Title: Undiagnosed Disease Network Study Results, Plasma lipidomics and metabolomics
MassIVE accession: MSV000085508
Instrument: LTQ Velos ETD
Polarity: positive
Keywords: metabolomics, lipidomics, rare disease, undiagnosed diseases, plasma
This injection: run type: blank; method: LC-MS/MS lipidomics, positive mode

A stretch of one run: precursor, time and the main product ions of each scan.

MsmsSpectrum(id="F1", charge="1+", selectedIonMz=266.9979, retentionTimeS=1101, msms=[(129.072,947),(145.104,999),(248.831,616),(250.982,920),(251.072,589)])

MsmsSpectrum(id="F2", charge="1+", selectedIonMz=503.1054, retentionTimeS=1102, msms=[(147.065,458),(149.045,759),(167.055,63),(221.084,261),(239.094,52),(281.051,999),(299.061,439),(326.965,351),(341.017,271),(344.976,268),(359.028,113),(415.036,521)])

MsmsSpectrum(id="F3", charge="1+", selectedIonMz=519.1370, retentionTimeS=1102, msms=[(127.843,46),(128.953,56),(145.909,42),(147.065,248),(149.044,447),(155.112,46),(221.084,168),(223.061,63),(236.188,45),(240.051,42),(261.193,44),(262.253,110),(262.299,41),(280.264,88),(281.050,999),(299.061,471),(326.964,201),(341.015,170),(344.975,140),(415.034,184),(500.482,183),(501.489,101)])

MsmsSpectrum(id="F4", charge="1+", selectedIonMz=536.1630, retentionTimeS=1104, msms=[(147.065,211),(149.045,358),(221.084,134),(223.063,90),(281.051,999),(299.061,466),(326.965,142),(341.017,163),(344.976,106),(359.028,75),(415.036,448)])

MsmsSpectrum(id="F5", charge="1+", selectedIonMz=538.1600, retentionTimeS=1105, msms=[(147.065,342),(149.045,536),(149.062,80),(150.043,75),(151.041,154),(221.084,150),(222.084,48),(223.065,113),(225.059,60),(281.051,887),(282.051,415),(283.048,999),(299.061,376),(300.061,176),(301.059,429),(326.964,66),(328.963,197),(341.018,83),(342.019,50),(343.015,220),(344.975,61),(345.977,44),(346.974,122),(361.025,91),(415.035,106),(416.037,130),(417.034,811),(505.105,59)])

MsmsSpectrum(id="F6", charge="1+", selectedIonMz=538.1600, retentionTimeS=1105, msms=[(281.005,113),(281.981,60),(282.983,146),(504.409,65),(505.040,415),(521.036,999)])

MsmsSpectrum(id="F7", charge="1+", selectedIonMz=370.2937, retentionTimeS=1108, msms=[(81.074,97),(98.085,110),(121.029,42),(123.003,999),(154.092,410),(161.063,50),(199.041,264),(217.155,137),(234.155,57),(243.226,74),(273.319,49),(286.105,50),(339.317,71)])

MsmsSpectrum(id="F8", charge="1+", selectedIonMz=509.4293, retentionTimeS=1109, msms=[(154.054,260),(356.223,999),(357.217,49),(478.382,259)])

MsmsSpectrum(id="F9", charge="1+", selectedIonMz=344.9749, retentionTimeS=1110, msms=[(80.928,146),(128.930,310),(170.862,73),(205.049,41),(213.035,135),(217.182,126),(221.111,105),(226.970,59),(238.246,341),(245.010,52),(258.844,51),(260.061,199),(262.985,723),(269.857,95),(276.038,98),(283.178,116),(285.157,104),(286.827,124),(303.812,106),(326.205,67),(327.137,999),(328.185,350),(330.279,62),(342.210,115)])

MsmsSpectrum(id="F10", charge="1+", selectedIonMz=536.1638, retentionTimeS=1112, msms=[(147.065,208),(149.044,340),(221.084,125),(223.063,92),(281.050,999),(299.061,442),(326.965,134),(341.017,157),(344.976,107),(359.027,69),(415.035,452)])

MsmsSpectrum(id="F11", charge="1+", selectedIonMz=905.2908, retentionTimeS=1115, msms=[(221.108,207),(355.217,278),(441.846,190),(578.276,275),(594.997,251),(609.931,211),(611.583,267),(683.050,222),(684.117,170),(756.128,161),(766.553,234),(768.741,373),(787.880,480),(788.839,248),(817.066,999),(820.108,945),(820.793,249),(844.637,266),(845.610,329),(847.230,947),(847.969,165),(860.915,205),(861.587,204),(868.823,334),(869.744,316),(886.801,281),(887.745,789),(888.725,635)])

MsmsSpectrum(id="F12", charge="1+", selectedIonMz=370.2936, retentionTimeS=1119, msms=[(81.061,97),(98.127,121),(123.059,999),(134.924,55),(149.057,50),(154.157,389),(161.148,66),(199.096,360),(215.258,46),(217.119,72),(243.178,116),(257.293,67),(274.330,50),(288.362,49),(311.245,49),(314.142,42),(339.362,69),(352.346,59)])

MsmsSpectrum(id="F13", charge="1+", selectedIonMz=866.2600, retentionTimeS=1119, msms=[(280.947,189),(282.068,98),(340.950,110),(342.948,65),(355.005,611),(356.029,680),(356.926,649),(371.185,112),(373.160,177),(429.122,154),(430.141,64),(430.913,156),(445.067,102),(447.013,247),(503.173,106),(505.062,300),(519.195,78),(519.935,72),(579.091,124),(780.609,186),(781.562,290),(806.222,141),(808.378,126),(816.892,999),(830.249,112),(831.178,423),(848.566,116),(849.611,99)])

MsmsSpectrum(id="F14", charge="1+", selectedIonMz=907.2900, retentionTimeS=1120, msms=[(268.089,165),(340.996,136),(342.152,208),(359.204,283),(367.215,199),(429.119,563),(430.250,295),(549.088,219),(609.904,147),(731.124,252),(744.105,191),(745.067,311),(777.442,178),(791.750,536),(819.108,999),(822.429,284),(825.287,306),(826.072,158),(827.983,195),(846.705,361),(847.371,158),(848.598,145),(849.610,487),(862.186,185),(863.681,155),(871.708,392),(888.943,334),(889.676,433)])

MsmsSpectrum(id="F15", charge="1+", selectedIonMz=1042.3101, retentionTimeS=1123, msms=[(344.134,358),(706.367,154),(780.443,91),(785.130,185),(808.296,91),(904.425,210),(906.179,592),(924.601,631),(956.745,566),(960.544,340),(981.595,169),(982.650,176),(983.887,171),(989.594,167),(997.793,626),(999.338,232),(1005.746,999),(1006.444,367),(1024.507,500),(1025.934,460)])

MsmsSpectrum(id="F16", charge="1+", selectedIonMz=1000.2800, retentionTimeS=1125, msms=[(280.989,259),(282.004,149),(340.937,114),(342.026,71),(354.994,444),(356.092,211),(356.989,166),(370.442,118),(371.160,109),(372.080,42),(429.051,415),(430.033,411),(431.021,200),(445.238,91),(503.060,309),(504.160,352),(505.114,385),(521.180,63),(726.124,43),(727.099,124),(817.520,77),(940.327,50),(948.959,44),(964.272,123),(965.096,999)])

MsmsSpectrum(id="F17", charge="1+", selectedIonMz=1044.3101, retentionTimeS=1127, msms=[(685.372,71),(756.921,139),(830.919,43),(844.100,67),(852.908,44),(881.732,46),(899.042,134),(904.987,47),(918.987,48),(928.605,62),(937.029,89),(959.110,63),(984.401,48),(985.689,57),(992.187,67),(993.054,999),(995.743,75),(1000.843,54),(1005.523,137),(1008.216,180),(1025.814,304),(1026.655,60)])

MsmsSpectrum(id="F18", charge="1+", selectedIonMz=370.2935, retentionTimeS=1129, msms=[(81.063,93),(98.047,119),(123.048,999),(135.141,74),(154.134,385),(199.082,240),(217.227,100),(244.235,69),(260.254,44),(339.342,69)])

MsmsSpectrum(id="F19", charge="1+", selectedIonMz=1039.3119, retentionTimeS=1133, msms=[(239.171,158),(464.964,197),(668.975,121),(760.636,121),(795.785,285),(803.951,149),(924.313,198),(951.984,161),(955.081,906),(955.691,999),(980.998,335),(981.733,160),(988.226,703),(996.861,105),(1004.340,104),(1021.964,182),(1022.867,605)])

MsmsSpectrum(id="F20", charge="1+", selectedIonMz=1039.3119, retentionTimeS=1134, msms=[(467.160,644),(600.199,272),(655.260,285),(670.423,390),(800.704,585),(829.592,342),(896.404,302),(903.534,509),(950.803,459),(953.497,335),(954.192,343),(956.811,353),(958.196,500),(980.424,673),(1020.383,166),(1021.861,999)])

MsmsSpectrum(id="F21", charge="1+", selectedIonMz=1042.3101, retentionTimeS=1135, msms=[(523.179,176),(605.242,201),(627.460,389),(645.707,245),(786.606,95),(821.086,66),(840.460,121),(861.706,88),(866.710,132),(910.684,256),(911.494,155),(913.365,76),(951.781,183),(956.558,52),(974.104,440),(980.034,147),(984.778,999),(1005.741,385),(1024.437,344),(1025.569,185),(1026.170,130)])

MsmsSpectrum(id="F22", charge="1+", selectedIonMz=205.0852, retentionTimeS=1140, msms=[(104.126,313),(105.054,110),(134.925,42),(145.021,237),(148.998,999),(159.168,74),(163.994,198)])

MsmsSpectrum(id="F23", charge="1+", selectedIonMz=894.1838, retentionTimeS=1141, msms=[(147.065,323),(149.045,664),(207.032,74),(221.084,453),(225.042,87),(239.096,66),(261.142,40),(281.051,138),(299.063,92),(326.961,45),(341.019,89),(344.977,65),(348.741,41),(355.072,74),(368.269,49),(400.982,199),(460.950,325),(534.969,429),(594.936,718),(608.993,116),(668.953,999)])

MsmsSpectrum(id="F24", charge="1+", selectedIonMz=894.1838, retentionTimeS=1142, msms=[(756.866,112),(771.062,41),(844.919,364),(858.971,999),(861.007,100),(876.908,411)])

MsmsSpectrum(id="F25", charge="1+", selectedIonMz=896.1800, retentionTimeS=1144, msms=[(758.964,98),(772.751,48),(788.913,60),(846.871,355),(860.966,999),(863.006,132),(878.353,85),(879.033,377)])

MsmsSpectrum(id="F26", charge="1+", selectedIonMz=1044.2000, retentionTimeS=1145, msms=[(905.156,151),(959.211,55),(993.019,999),(1007.669,41),(1009.043,350),(1025.806,78),(1026.884,95)])

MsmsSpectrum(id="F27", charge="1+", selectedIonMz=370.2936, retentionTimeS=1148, msms=[(79.105,49),(95.101,59),(98.079,108),(122.988,999),(147.127,45),(149.093,89),(154.040,504),(161.057,42),(189.121,55),(199.144,322),(217.122,128),(233.241,49),(234.185,58),(243.206,108),(244.144,57),(247.188,44),(258.217,74),(273.311,62),(287.354,85),(288.185,71),(310.081,77),(314.372,40),(339.223,71),(352.387,65)])

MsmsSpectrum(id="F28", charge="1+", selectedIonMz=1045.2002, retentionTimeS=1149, msms=[(905.958,102),(907.066,146),(960.979,74),(961.765,132),(986.506,45),(988.177,223),(994.634,576),(995.262,999),(996.040,53),(1011.130,319),(1027.886,138),(1028.942,106)])

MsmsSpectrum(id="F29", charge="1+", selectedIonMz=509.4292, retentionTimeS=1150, msms=[(154.069,297),(356.260,999),(478.365,315),(491.268,49)])

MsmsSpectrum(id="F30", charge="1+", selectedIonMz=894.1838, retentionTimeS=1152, msms=[(771.014,463),(786.266,96),(787.047,542),(844.986,180),(859.061,210),(861.127,56),(875.675,83),(876.976,999),(877.778,44)])
